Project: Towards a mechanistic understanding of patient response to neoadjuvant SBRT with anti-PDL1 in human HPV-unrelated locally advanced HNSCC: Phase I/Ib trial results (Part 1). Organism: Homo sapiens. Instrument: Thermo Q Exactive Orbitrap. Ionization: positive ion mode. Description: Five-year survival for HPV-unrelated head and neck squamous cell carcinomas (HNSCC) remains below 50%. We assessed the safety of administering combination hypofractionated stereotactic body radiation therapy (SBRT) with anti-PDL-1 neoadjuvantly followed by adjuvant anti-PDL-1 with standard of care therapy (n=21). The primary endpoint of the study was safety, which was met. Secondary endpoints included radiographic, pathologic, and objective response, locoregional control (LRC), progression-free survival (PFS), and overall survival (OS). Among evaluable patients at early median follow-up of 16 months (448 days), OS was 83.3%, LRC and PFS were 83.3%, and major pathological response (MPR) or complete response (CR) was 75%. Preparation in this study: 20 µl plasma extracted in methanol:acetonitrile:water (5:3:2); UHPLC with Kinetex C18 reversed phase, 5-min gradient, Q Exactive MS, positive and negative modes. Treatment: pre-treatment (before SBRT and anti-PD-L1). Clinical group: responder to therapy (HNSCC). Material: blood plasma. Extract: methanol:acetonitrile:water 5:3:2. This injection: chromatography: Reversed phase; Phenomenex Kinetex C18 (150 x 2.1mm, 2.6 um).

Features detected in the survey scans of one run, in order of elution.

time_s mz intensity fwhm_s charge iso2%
223 86.085 2.4e4 4 - -
224 82.946 6.6e4 4 - -
224 212.093 2.5e4 3 - -
225 104.107 3.3e5 2 - -
225 173.079 1.9e4 5 - -
226 840.524 1.6e4 2 - -
226 138.906 1.2e4 2 - -
226 236.998 1.9e4 2 - -
226 80.949 1.8e5 10 - -
226 850.553 2.2e4 2 - -
227 226.951 1.7e5 2 - -
227 804.551 1.4e5 3 1 -
227 158.964 1.2e5 2 - -
227 725.557 6.5e4 2 - -
227 780.551 3.4e5 4 1 -
227 89.069 3.1e5 3 - -
227 130.159 2.9e5 1 - -
227 146.118 2.1e5 1 - -
227 88.113 2.0e5 1 - -
227 192.062 1.6e5 2 - -
227 122.097 1.3e5 1 - -
227 115.558 1.2e5 3 - -
227 74.531 1.1e5 1 - -
227 99.532 1.1e5 1 - -
227 225.139 1.0e5 1 - -
227 173.067 9.7e4 1 - -
227 227.154 9.0e4 1 - -
227 115.059 8.0e4 2 - -
227 118.123 7.7e4 1 - -
227 100.113 7.0e4 1 - -
227 113.518 6.1e4 1 - -
227 794.605 5.7e4 1 1 -
227 770.567 5.2e4 1 - -
227 144.102 5.0e4 1 - -
227 105.954 4.7e4 1 - -
227 136.112 4.4e4 1 - -
227 768.553 2.9e4 1 - -
227 124.544 2.5e5 2 - -
227 123.046 1.5e5 5 - -
228 185.983 2.6e5 2 - -
